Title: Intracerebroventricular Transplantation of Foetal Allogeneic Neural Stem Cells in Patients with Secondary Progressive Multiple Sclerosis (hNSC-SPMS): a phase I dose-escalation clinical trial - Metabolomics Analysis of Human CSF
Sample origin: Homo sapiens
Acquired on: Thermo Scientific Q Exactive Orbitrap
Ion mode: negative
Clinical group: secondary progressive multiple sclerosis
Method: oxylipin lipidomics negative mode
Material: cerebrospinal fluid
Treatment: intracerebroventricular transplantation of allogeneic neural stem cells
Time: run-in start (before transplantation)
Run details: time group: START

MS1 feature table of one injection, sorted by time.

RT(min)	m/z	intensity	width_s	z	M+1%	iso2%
2.26	408.9523	3.3e4	2	-	-	-
2.26	286.9700	3.2e4	45	-	-	-
2.26	167.0194	3.0e4	4	-	-	-
2.26	373.0456	3.0e4	6	-	-	-
2.26	333.9330	2.9e4	2	-	-	-
2.26	333.9634	2.8e4	38	-	-	-
2.26	298.9543	2.8e4	1	-	-	-
2.26	197.0817	2.7e4	40	-	-	-
2.26	337.9606	2.6e4	2	-	-	-
2.26	335.9610	2.6e4	5	-	-	-
2.26	204.9662	2.5e4	88	-	-	-
2.26	269.1510	2.4e4	82	-	-	-
2.26	210.9500	2.4e4	88	-	-	-
2.26	297.9564	2.1e4	1	-	-	-
2.26	245.1030	2.0e4	8	-	-	-
2.26	113.0596	2.0e4	85	-	-	-
2.26	187.0970	2.6e5	16	1	11	-
2.26	303.9890	1.2e5	72	-	-	-
2.26	146.9224	6.8e4	11	-	-	-
2.26	209.0790	5.6e4	10	-	-	-
2.26	332.9230	4.7e4	3	-	-	-
2.26	331.0090	4.4e4	3	-	-	-
2.26	309.0141	4.4e4	3	-	-	-
2.26	153.0912	3.3e4	26	-	-	-
2.26	125.0961	3.2e4	17	-	-	-
2.26	239.0907	3.2e4	13	-	-	-
2.26	169.0502	3.1e4	41	-	-	-
2.26	507.9597	2.8e4	2	-	-	-
2.26	269.1398	2.6e4	24	-	-	-
2.26	148.9488	2.2e4	78	-	-	-
2.27	218.9821	2.9e5	108	1	8	-
2.27	235.9261	1.5e5	71	-	-	-
2.27	207.9308	9.6e4	71	-	-	-
2.27	223.3759	6.2e4	3	-	-	-
2.27	225.9155	5.1e4	61	-	-	-
2.27	222.6788	4.3e4	2	-	-	-
2.27	112.9980	3.1e4	143	-	-	-
2.27	136.8934	3.1e4	12	-	-	-
2.27	357.9244	3.0e4	50	-	-	-
2.27	143.0340	2.0e4	91	-	-	-
